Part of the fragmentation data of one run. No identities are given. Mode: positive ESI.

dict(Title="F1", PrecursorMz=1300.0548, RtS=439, mzs=np.array([120.080,129.102,136.076,204.134,235.021,522.133,631.337,794.401,795.411,907.488,908.490,1020.575,1021.569,1091.611]), intensities=np.array([62,59,76,100,62,69,62,93,58,67,57,62,82,58]))

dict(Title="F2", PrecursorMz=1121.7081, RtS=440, mzs=np.array([120.081,129.102,136.075,183.148,204.134,244.093,314.116,315.129,326.171,454.229,794.403,907.487,1020.571,1091.607]), intensities=np.array([53,39,76,47,59,34,42,71,100,44,71,51,39,29]))

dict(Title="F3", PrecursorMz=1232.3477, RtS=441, mzs=np.array([129.100,136.074,138.056,169.128,183.146,186.082,226.114,308.174,388.246,571.176,615.167,616.173,870.468,1232.351]), intensities=np.array([41,31,29,19,29,22,20,19,22,20,100,48,20,21]))

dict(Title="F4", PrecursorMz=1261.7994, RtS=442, mzs=np.array([136.075,183.149,204.133,314.116,315.127,326.170,454.229,525.266,631.340,741.324,794.403,907.486,1020.570,1091.607]), intensities=np.array([43,39,87,70,42,100,55,38,47,70,83,70,51,53]))

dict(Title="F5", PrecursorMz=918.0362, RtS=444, mzs=np.array([120.080,129.102,136.075,171.112,183.149,185.128,204.133,244.092,284.197,315.129,326.171,794.403,795.404,907.488]), intensities=np.array([100,46,95,28,37,31,37,50,33,50,50,67,26,27]))

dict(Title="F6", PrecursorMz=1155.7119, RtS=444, mzs=np.array([120.080,129.102,136.077,183.146,185.131,204.133,211.142,242.146,308.091,326.172,369.250,393.086,428.210,794.404]), intensities=np.array([100,77,71,55,45,60,38,47,55,70,44,36,47,55]))

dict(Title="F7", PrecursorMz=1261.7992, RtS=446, mzs=np.array([120.080,136.075,204.133,314.116,315.128,326.169,454.228,631.339,741.322,794.401,795.407,907.484,1020.568,1091.604]), intensities=np.array([36,30,62,52,37,100,51,34,40,57,30,45,51,42]))

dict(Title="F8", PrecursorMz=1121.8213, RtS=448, mzs=np.array([120.080,129.102,136.075,183.148,204.133,244.093,314.116,315.129,326.171,454.230,794.400,907.484,1020.567,1091.608]), intensities=np.array([72,44,75,56,63,54,60,49,100,55,78,57,41,43]))

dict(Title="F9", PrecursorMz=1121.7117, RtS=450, mzs=np.array([120.080,129.102,136.075,183.148,204.133,211.143,244.092,314.117,315.127,326.170,454.227,794.401,907.483,1020.566]), intensities=np.array([81,53,68,40,52,40,65,47,70,100,54,77,52,47]))

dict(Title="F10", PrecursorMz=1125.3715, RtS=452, mzs=np.array([120.081,129.101,136.076,183.148,204.134,244.092,284.196,314.117,315.128,326.170,631.338,794.399,795.398,907.486]), intensities=np.array([85,83,100,61,98,48,46,63,94,87,70,68,60,65]))

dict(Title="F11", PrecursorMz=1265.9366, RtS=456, mzs=np.array([120.081,129.103,136.075,204.135,244.090,314.112,315.128,326.169,428.211,454.231,631.342,794.401,907.482,1091.606]), intensities=np.array([41,44,34,67,32,66,44,100,33,48,35,81,34,41]))

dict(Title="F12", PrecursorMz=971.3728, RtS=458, mzs=np.array([120.080,129.102,130.062,136.075,159.090,183.148,185.126,200.103,201.120,228.134,230.114,287.130,393.204,652.997]), intensities=np.array([100,78,31,29,44,31,30,56,49,37,29,32,28,30]))

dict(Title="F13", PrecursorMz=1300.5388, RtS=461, mzs=np.array([104.050,120.080,205.100,215.083,215.140,217.079,233.093,243.135,247.144,344.127,344.181,362.135,475.218,604.262]), intensities=np.array([44,68,58,63,55,39,50,48,41,97,41,100,48,60]))

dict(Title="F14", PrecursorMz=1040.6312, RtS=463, mzs=np.array([104.053,120.080,129.101,215.084,215.136,219.148,233.095,235.109,247.145,344.127,344.181,362.135,475.219,969.516]), intensities=np.array([23,100,24,41,35,33,25,33,36,39,29,43,22,23]))

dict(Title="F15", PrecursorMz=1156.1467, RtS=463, mzs=np.array([120.081,129.100,160.079,205.103,213.084,215.085,233.097,243.134,344.126,344.178,362.137,364.144,475.220,586.246]), intensities=np.array([68,50,52,41,40,100,77,44,65,45,61,43,50,51]))

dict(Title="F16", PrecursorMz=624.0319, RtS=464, mzs=np.array([393.969,413.975,415.971,455.986,475.993,477.988,540.005,541.006,558.017,622.030]), intensities=np.array([3,2,3,3,3,6,13,2,4,100]))

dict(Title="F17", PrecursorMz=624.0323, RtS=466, mzs=np.array([393.971,413.976,415.971,455.987,475.993,477.989,540.005,558.015,622.030]), intensities=np.array([3,2,2,2,3,4,12,5,100]))

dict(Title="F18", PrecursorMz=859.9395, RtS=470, mzs=np.array([102.055,120.080,129.102,171.112,189.069,215.138,217.082,219.148,235.107,247.143,255.097,273.107,386.191,388.253]), intensities=np.array([19,100,41,20,20,27,21,47,21,28,69,32,32,20]))

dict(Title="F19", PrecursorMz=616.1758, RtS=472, mzs=np.array([302.191,395.126,455.981,463.147,479.019,497.155,498.150,539.990,555.163,557.161,558.163,559.169,614.172,616.175]), intensities=np.array([7,7,7,6,6,7,6,8,7,39,19,6,9,100]))

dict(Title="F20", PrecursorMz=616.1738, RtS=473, mzs=np.array([104.991,259.096,337.213,343.213,404.070,474.064,498.330,514.059,540.016,557.168,558.168,593.176,614.183,616.173]), intensities=np.array([5,6,6,6,6,6,5,6,10,36,14,5,7,100]))

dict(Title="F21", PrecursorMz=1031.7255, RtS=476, mzs=np.array([120.080,129.102,189.069,215.140,247.143,255.096,273.106,358.194,364.151,386.192,515.231,598.267,669.305,919.981]), intensities=np.array([85,33,29,41,28,100,82,37,27,64,38,27,53,28]))

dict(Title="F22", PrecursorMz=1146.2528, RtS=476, mzs=np.array([120.080,126.053,127.086,219.148,255.097,273.108,318.181,358.197,386.190,387.196,515.235,598.271,669.309,687.315]), intensities=np.array([72,23,21,23,83,73,20,23,100,29,41,24,59,20]))

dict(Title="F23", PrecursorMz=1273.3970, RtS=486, mzs=np.array([120.079,243.133,255.096,273.108,358.196,386.192,387.194,515.231,598.272,616.277,669.308,670.307,687.316,1028.539]), intensities=np.array([16,24,100,65,29,60,18,32,29,20,43,23,28,16]))

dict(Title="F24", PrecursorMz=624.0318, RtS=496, mzs=np.array([331.953,393.970,413.974,415.971,455.987,475.991,477.988,540.005,558.016,622.028,624.031]), intensities=np.array([2,3,2,3,3,4,6,13,5,100,2]))

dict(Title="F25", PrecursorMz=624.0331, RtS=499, mzs=np.array([393.970,415.971,455.987,475.993,477.988,540.005,558.015,622.029,624.030]), intensities=np.array([3,2,3,3,5,13,4,100,2]))

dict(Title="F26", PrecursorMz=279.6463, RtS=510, mzs=np.array([104.106,112.994,118.921,124.999,136.931,139.028,154.939,162.946,166.061,180.956,184.073,192.955,198.968,228.976]), intensities=np.array([59,33,44,38,76,22,23,59,23,30,100,45,47,21]))

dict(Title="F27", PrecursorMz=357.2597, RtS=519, mzs=np.array([97.993,128.061,136.928,137.101,181.030,187.109,231.022,279.121,308.981,311.200,314.946,337.021,344.857,357.259]), intensities=np.array([9,10,15,9,9,9,11,11,9,11,9,10,9,100]))

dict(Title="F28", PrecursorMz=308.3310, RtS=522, mzs=np.array([104.105,112.991,136.930,158.038,162.947,163.016,180.956,181.026,184.072,192.956,198.966,210.969,254.994,256.031]), intensities=np.array([29,23,31,16,28,19,40,15,100,20,19,21,16,14]))

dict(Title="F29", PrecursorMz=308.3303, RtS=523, mzs=np.array([104.105,112.990,124.999,131.000,136.930,162.947,180.956,184.073,192.959,210.966,240.100,254.995,295.190,308.335]), intensities=np.array([34,25,12,21,13,19,23,100,13,12,14,20,18,16]))

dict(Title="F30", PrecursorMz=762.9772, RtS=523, mzs=np.array([104.106,184.073,313.275,459.247,460.249,478.330,479.333,485.776,486.270,496.337,515.310,515.808,518.321,519.322]), intensities=np.array([100,27,9,75,13,20,9,9,13,29,25,14,57,16]))

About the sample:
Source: Homo sapiens
Mass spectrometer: maXis
Material: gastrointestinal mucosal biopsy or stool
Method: aqueous extract, maXis
Project: Human dataset
Keywords: Human, Gastrointestinal tract
